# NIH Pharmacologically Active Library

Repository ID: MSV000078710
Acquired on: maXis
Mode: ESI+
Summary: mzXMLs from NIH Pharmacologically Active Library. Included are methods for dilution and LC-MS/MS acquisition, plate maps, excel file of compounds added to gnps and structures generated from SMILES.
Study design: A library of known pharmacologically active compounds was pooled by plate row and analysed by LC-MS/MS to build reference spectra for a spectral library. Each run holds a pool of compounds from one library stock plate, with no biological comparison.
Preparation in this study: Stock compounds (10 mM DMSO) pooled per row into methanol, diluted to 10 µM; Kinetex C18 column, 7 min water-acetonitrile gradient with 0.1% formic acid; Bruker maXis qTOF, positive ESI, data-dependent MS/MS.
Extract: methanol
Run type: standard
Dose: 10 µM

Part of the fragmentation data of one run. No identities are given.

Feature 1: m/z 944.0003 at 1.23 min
m/z	135.0037	158.8171	301.3732	324.9147	415.9296	442.4821	451.5465	462.1308	490.0044	498.4870	505.7345	513.7740	534.7596	570.6977	582.7381	606.7106	685.6229	703.1511	708.8416	746.4596	800.3939	921.9865	922.2403	943.9992
I(rel)	13	11	10	10	32	31	44	25	30	14	31	23	31	30	34	29	25	30	25	20	22	29	22	100

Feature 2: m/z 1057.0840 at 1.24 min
m/z	91.8991	107.9714	136.0714	177.0118	381.0993	540.9960	659.7300	715.8378	721.9911	750.0475	765.8179	782.9993	790.0019	819.1070	846.1342	852.7532	855.1204	872.9706	875.6956	902.0306	928.1006	943.9819	944.2696	944.9363	944.9971	945.1016	945.9340	946.9933	947.4589	948.6232	950.8438
I(rel)	5	19	18	16	8	10	12	12	13	17	15	23	17	21	16	9	11	6	17	19	11	100	15	22	43	6	8	14	9	9	4

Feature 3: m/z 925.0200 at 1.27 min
m/z	247.9298	321.9270	362.9152	433.9556	454.9365	565.9496	677.9734	678.9730	789.9749	789.9885	790.9933	792.0002	922.0118	923.0107
I(rel)	4	3	4	4	3	5	5	6	7	5	4	3	100	45

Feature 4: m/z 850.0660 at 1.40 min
m/z	107.9650	173.9846	246.9967	440.8084	445.8500	510.8136	525.0639	529.8224	543.9344	588.3388	595.0055	598.7936	605.7690	612.8093	625.7966	650.2952	675.9884	678.0081	729.5724	796.7931	807.9993	808.0695	808.1996	808.9920	809.3713	810.7139	811.2184	813.0618
I(rel)	34	38	21	36	28	25	28	25	7	34	22	28	42	34	32	10	14	26	4	35	100	18	15	46	23	10	13	11

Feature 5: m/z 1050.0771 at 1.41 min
m/z	129.0514	355.0936	510.6786	661.6938	667.9035	739.6496	790.9438	831.7954	900.6014	916.1805	922.9828	943.9658	944.6293	1005.9734	1006.9711
I(rel)	100	43	19	11	16	35	17	26	31	5	19	28	12	26	40

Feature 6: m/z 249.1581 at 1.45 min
m/z	115.9521	128.8880	135.1192	135.8930	136.0719	161.0724	164.9937	167.9186	186.9398	191.8787	192.0028	194.9402	194.9624	246.8497
I(rel)	33	39	8	8	100	40	41	42	28	9	46	61	39	39

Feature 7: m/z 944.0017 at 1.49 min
m/z	116.1023	265.9406	360.3305	395.4851	480.9879	498.4961	565.9434	575.1237	593.8030	595.6086	626.7589	640.0585	652.6737	652.7195	662.6578	666.3417	685.1541	699.8249	735.9257	759.7053	806.6455	821.5244	848.3708	901.9412	904.5673	925.8103	941.0311
I(rel)	10	25	79	71	100	94	73	62	71	46	10	52	40	54	54	67	50	60	58	35	35	44	54	52	38	19	60

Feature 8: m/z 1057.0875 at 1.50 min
m/z	136.0714	226.9568	231.9798	362.7375	438.3345	553.7789	634.6868	678.7090	694.6428	738.3521	749.7263	779.3780	781.4019	801.6165	809.2027	818.3499	822.5402	867.6862	889.9009	904.8846	910.6776	925.6165	928.5679	942.1243	943.9908	944.9880	945.6099	945.9465	946.2894	946.4730	949.2244	962.0287	975.0803	1019.9432	1029.9155
I(rel)	40	18	16	23	15	19	21	11	26	15	25	12	17	18	16	13	9	24	11	18	15	5	9	15	100	23	14	15	11	5	12	11	20	11	12

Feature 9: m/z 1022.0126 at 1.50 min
m/z	77.8906	101.0019	266.9868	442.1139	494.7524	502.2895	510.7828	546.8311	550.6264	592.6976	594.5744	601.8035	636.9352	764.8600	861.5702	892.9852	943.9846	944.9973	945.6710	945.9710	956.1851	1021.9974
I(rel)	34	24	27	100	47	56	30	24	19	13	32	23	26	20	31	15	51	16	11	19	8	17

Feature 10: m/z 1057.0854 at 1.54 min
m/z	115.9308	136.0488	136.0712	137.0745	138.0901	457.7897	584.4886	694.7111	721.7401	735.7747	754.3167	783.9802	843.7451	868.6012	882.2521	921.6968	934.7344	936.1772	943.9800	943.9929	944.0988	944.9603	944.9808	945.0360	946.0410	949.7520
I(rel)	45	9	88	21	18	28	47	37	26	43	34	34	31	24	38	8	6	22	99	100	15	25	18	24	20	8

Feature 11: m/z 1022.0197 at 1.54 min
m/z	58.9590	114.0908	246.7782	319.9292	343.7504	445.2625	492.9213	510.7874	519.4699	645.7715	669.7114	731.9033	735.6991	744.9598	875.9670	889.9663	892.9080	929.2111	943.9983	944.1110	944.9958	945.9589	985.0689	1001.9451
I(rel)	5	24	14	48	18	17	38	40	37	36	24	21	40	20	29	29	19	10	100	35	25	17	24	26

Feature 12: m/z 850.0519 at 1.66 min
m/z	159.9907	170.0430	173.9926	234.9602	262.9175	407.0110	457.8278	465.1608	468.9677	469.7353	473.6604	515.4536	524.9368	563.8475	563.9799	620.7437	655.9777	675.9633	675.9995	677.4285	693.9869	703.3727	802.6534	807.9879	809.0078	809.1401	809.4119
I(rel)	22	38	28	21	25	19	21	38	8	18	9	32	28	12	14	25	19	15	7	8	21	15	28	100	22	8	7

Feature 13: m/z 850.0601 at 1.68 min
m/z	74.0019	312.8167	359.9564	379.0388	469.9552	533.1130	543.7725	563.9810	566.7863	574.7845	631.7214	634.7366	675.9942	689.8768	730.7455	804.9274	808.0063	808.9929	809.0323	810.9924	831.4633
I(rel)	36	33	30	42	18	26	26	22	22	25	28	32	26	25	22	31	100	14	46	23	8

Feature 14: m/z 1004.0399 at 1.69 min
m/z	121.9871	355.7356	375.7213	377.9004	527.7908	568.7260	597.7280	683.8466	684.2214	722.1781	857.5782	882.0386	943.9568	943.9948	944.9851
I(rel)	6	21	26	30	30	33	18	27	26	48	51	38	24	100	62

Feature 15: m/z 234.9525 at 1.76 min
m/z	114.9704	128.9738	129.0100	150.0224	157.0809	168.9248	178.0405	208.9158
I(rel)	40	63	6	60	60	100	73	36

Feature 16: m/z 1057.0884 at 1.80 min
m/z	133.9833	136.0698	431.9441	459.1017	590.0686	608.4518	754.1681	759.4466	769.6335	769.9814	785.1555	788.0471	834.9673	838.6465	847.2802	888.1609	895.9009	909.3435	931.1341	943.7366	943.9898	944.9989	945.6331	945.9878	946.9802	947.5621	948.9780	949.2723	957.7109	978.0087	1011.9419	1021.9380	1041.5083
I(rel)	27	71	6	23	13	30	11	15	12	12	25	4	17	14	29	26	19	26	12	23	94	100	7	24	12	9	8	15	5	18	13	23	20

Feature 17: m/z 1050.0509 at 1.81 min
m/z	107.9671	129.0508	412.0779	520.7720	528.9113	553.3988	726.6830	923.0435	943.9933	993.2430	1005.9736	1006.9650
I(rel)	46	100	22	68	31	6	32	37	44	6	33	36

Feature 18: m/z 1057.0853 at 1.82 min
m/z	49.0395	136.0718	136.9114	138.0292	174.9839	324.8681	480.4727	534.8701	543.9490	585.2345	649.9051	694.2701	922.0590	928.1916	928.4766	940.0479	943.9798	944.0484	944.0564	944.9843	946.0441	947.1770	966.2062	966.8435	977.9722	991.9960	993.9529
I(rel)	21	53	9	10	7	15	22	10	11	7	17	10	12	10	11	11	100	24	56	16	12	8	9	9	8	10	7

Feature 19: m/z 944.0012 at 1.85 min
m/z	153.8450	413.2549	453.4900	508.8279	574.7180	621.9048	673.7556	680.5925	831.1250	833.4276	851.4054	902.0128	922.0108
I(rel)	100	55	82	67	35	47	65	86	59	51	27	65	55

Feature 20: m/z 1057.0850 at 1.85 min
m/z	80.9664	88.8790	136.0735	137.0739	648.8300	668.6248	677.9883	678.9578	695.3353	712.0620	750.6747	790.0048	798.6718	816.4036	847.8606	859.9642	870.9255	925.6224	931.9735	943.9743	944.0573	944.1352	944.9427	945.0012	945.8546	946.0198	1002.3985	1017.8972
I(rel)	32	28	100	27	25	16	28	19	11	15	3	18	21	16	24	9	15	19	9	99	18	8	15	55	7	13	3	10

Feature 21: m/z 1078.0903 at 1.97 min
m/z	154.0475	154.0927	155.9283	156.0625	156.0973	157.0778	159.0907	330.2536	444.7796	535.3210	586.0101	657.9932	731.5963	912.5767	943.9885	958.6608	979.5168	1028.3512	1046.5518
I(rel)	60	100	27	30	24	96	26	41	35	57	28	29	19	30	24	5	11	31	20

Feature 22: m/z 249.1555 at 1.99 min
m/z	92.8997	106.0790	136.0730	195.9113	219.1330	232.8413
I(rel)	43	16	100	34	18	24

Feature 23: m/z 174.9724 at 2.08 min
m/z	116.9294	120.9520	122.9474	134.9366	138.9566	156.9640	157.9554
I(rel)	42	51	43	47	100	39	46

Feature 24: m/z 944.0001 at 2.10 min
m/z	175.1077	373.1948	390.1476	442.4864	447.1376	518.8213	553.8162	603.3864	629.1429	679.2224	732.8296	804.8713	829.0491	837.2993	924.8051	940.9882	943.9917
I(rel)	6	20	41	49	44	41	27	6	28	9	48	63	37	41	26	37	100

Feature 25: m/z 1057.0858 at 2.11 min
m/z	136.0750	159.9605	459.7166	624.8915	667.7501	715.6995	747.9614	882.7840	902.7303	917.9659	928.7922	943.9872	944.6918	944.9883	945.2914	945.4689	946.0095	952.3605	958.5560	974.4401	977.9600
I(rel)	17	7	12	6	7	7	5	8	16	7	8	100	7	23	4	3	7	5	7	9	9

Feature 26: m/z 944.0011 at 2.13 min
m/z	142.8574	234.8929	413.9142	451.4784	474.8564	475.1730	508.3021	563.2304	674.6954	696.6578	733.6049	747.7973	793.3641	943.9877
I(rel)	15	30	23	39	30	14	4	4	24	19	20	9	17	100

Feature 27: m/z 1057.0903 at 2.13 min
m/z	136.0694	154.0671	195.1014	506.7462	582.2716	626.0158	690.3104	714.6874	734.5162	796.5556	850.6032	861.0375	883.1852	910.7065	930.0776	933.6138	938.9794	940.2485	942.1537	942.8258	943.9917	944.4645	944.9661	945.0179	946.2331	946.9312	948.0156	951.6486	982.6577	1021.9261	1039.9417	1055.3130
I(rel)	93	7	28	14	7	12	32	17	13	10	16	8	14	14	12	11	13	20	29	15	100	15	61	42	14	18	16	13	12	19	22	11

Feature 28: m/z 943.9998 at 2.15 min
m/z	444.8291	451.4824	480.4763	498.4729	508.9033	549.8456	584.7089	594.3986	714.6710	739.7305	746.1539	748.6788	763.8240	772.6121	777.6271	800.0942	819.9866	820.2511	821.7282	865.1770	881.8483	901.9855	903.0098	922.0092	943.9967
I(rel)	20	28	32	26	13	19	31	8	22	19	15	16	4	21	17	19	21	14	34	16	8	24	13	11	100

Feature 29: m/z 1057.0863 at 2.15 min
m/z	136.0694	137.0766	343.6685	372.9558	534.2158	541.6157	636.6879	696.9358	754.2004	790.0929	807.5826	816.6125	824.6464	834.4952	904.4159	924.0107	929.5551	929.8160	941.3284	943.9865	944.2008	944.9832	945.0878	945.9603	946.0055	946.3120	947.8066	970.5093	977.9582	1021.9318	1052.5015
I(rel)	23	19	29	14	13	8	6	21	18	9	9	11	10	15	12	11	8	12	8	100	14	42	22	12	22	9	8	12	15	13	13

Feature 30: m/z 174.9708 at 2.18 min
m/z	120.9478	122.8591	138.9473	146.0774	156.9632	174.9695
I(rel)	35	33	100	42	42	79

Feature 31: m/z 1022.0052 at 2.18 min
m/z	100.9978	202.0826	232.1766	332.9534	547.9760	581.9306	690.1743	734.9586	769.6942	808.3016	815.8738	880.9742	889.0093	901.9938	943.7427	943.9888	944.1157	945.9514	983.9122	1022.0075
I(rel)	29	32	30	23	35	5	43	34	36	43	33	29	25	43	17	100	22	24	24	31

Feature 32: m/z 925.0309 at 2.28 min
m/z	173.9890	321.9251	341.9282	453.9501	545.9613	565.9675	677.9675	678.9742	725.3107	787.4891	789.9896	790.9925	922.0130	922.1268	923.0138
I(rel)	4	6	3	4	3	6	12	4	3	3	12	4	100	7	29

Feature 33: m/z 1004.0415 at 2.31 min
m/z	133.9811	189.0797	404.2451	544.7756	551.9254	657.9470	667.6832	675.1821	753.9174	758.8002	767.9730	769.9214	827.3878	833.5826	849.9656	922.0106	923.4617	943.9842	944.0616	944.9897
I(rel)	40	50	46	22	23	17	25	43	31	47	28	22	24	33	35	38	10	100	32	59

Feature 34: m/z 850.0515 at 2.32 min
m/z	134.9919	329.9711	359.9522	408.9765	414.8501	431.9316	472.6814	543.9531	563.9611	582.7231	594.7871	641.0399	656.9817	674.6746	675.9963	695.9801	730.6642	807.2719	807.9894	808.9898	811.9782	812.0463	816.1466
I(rel)	43	17	21	18	20	25	21	25	22	30	22	28	29	31	28	16	22	23	100	45	9	16	22

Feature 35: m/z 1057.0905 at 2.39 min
m/z	136.0739	136.1346	136.9091	137.0791	196.0926	269.0690	543.8470	644.2094	666.6345	669.5515	722.1035	771.9995	773.7369	783.7125	909.6386	923.0203	927.5673	943.0652	943.9927	944.1168	944.9615	945.0020	945.1262	945.8300	945.9933	1013.9004
I(rel)	42	5	9	23	16	20	5	11	7	6	5	11	13	10	14	13	10	18	100	14	14	36	13	8	17	10

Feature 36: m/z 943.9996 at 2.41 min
m/z	334.8341	347.3985	507.4683	571.2637	603.0735	604.7267	653.7672	657.9879	670.6953	675.0580	677.7239	677.9519	686.2484	699.0035	702.0168	713.9220	726.9467	735.8553	761.2585	761.2969	766.0051	777.7283	781.6688	784.7045	786.5288	787.7405	788.9924	921.9925	933.2012	943.9965
I(rel)	14	14	10	6	6	14	7	9	9	12	9	9	9	16	8	6	10	9	9	6	9	8	14	11	9	9	14	11	11	100

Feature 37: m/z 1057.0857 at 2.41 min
m/z	135.9257	136.0723	137.0744	459.5415	643.6385	650.1792	651.7484	677.9623	681.3819	693.0645	711.6689	733.9075	735.0510	769.9987	785.9205	789.9823	819.2209	860.9391	877.6817	884.4346	886.4957	910.9957	935.2697	943.3340	943.9935	944.0800	944.2329	944.3369	945.0117	945.5055	946.1544	946.5172	948.8746	995.9243	1012.0125	1039.9618
I(rel)	28	73	37	25	14	15	16	25	19	18	21	16	17	26	18	15	19	13	21	10	18	31	24	21	100	11	13	19	15	10	16	12	18	16	11	17

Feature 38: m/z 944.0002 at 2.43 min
m/z	288.8219	309.1346	505.0540	537.9398	606.7592	614.7968	624.7217	628.7230	671.2618	692.1577	708.6025	709.6255	743.6882	758.7118	782.0688	790.0320	817.0228	869.5154	898.4526	926.6633	930.9459
I(rel)	80	94	47	73	55	55	100	65	86	57	35	53	80	98	35	47	27	43	61	31	18

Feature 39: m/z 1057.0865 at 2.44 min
m/z	93.1089	94.8843	136.0712	137.0695	137.0883	458.8758	583.6990	622.7234	679.0712	708.7774	744.3614	770.6776	786.6453	802.9968	831.7211	860.8040	861.5166	925.1371	943.8713	943.9866	944.0974	944.6848	944.9775	945.0702	945.1375	945.9699	946.6434	947.8747	978.8306	1007.0725	1013.9438
I(rel)	20	14	83	24	10	18	34	26	13	21	12	14	19	18	15	15	21	12	16	100	25	7	24	18	8	13	15	5	9	10	14

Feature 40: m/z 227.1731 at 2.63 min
m/z	114.0900	115.0948	120.9517	125.0531	128.9627	148.0520	148.9543	156.9763	168.9495	174.9760	197.1057	200.0930
I(rel)	100	21	20	4	20	23	10	15	20	16	6	17
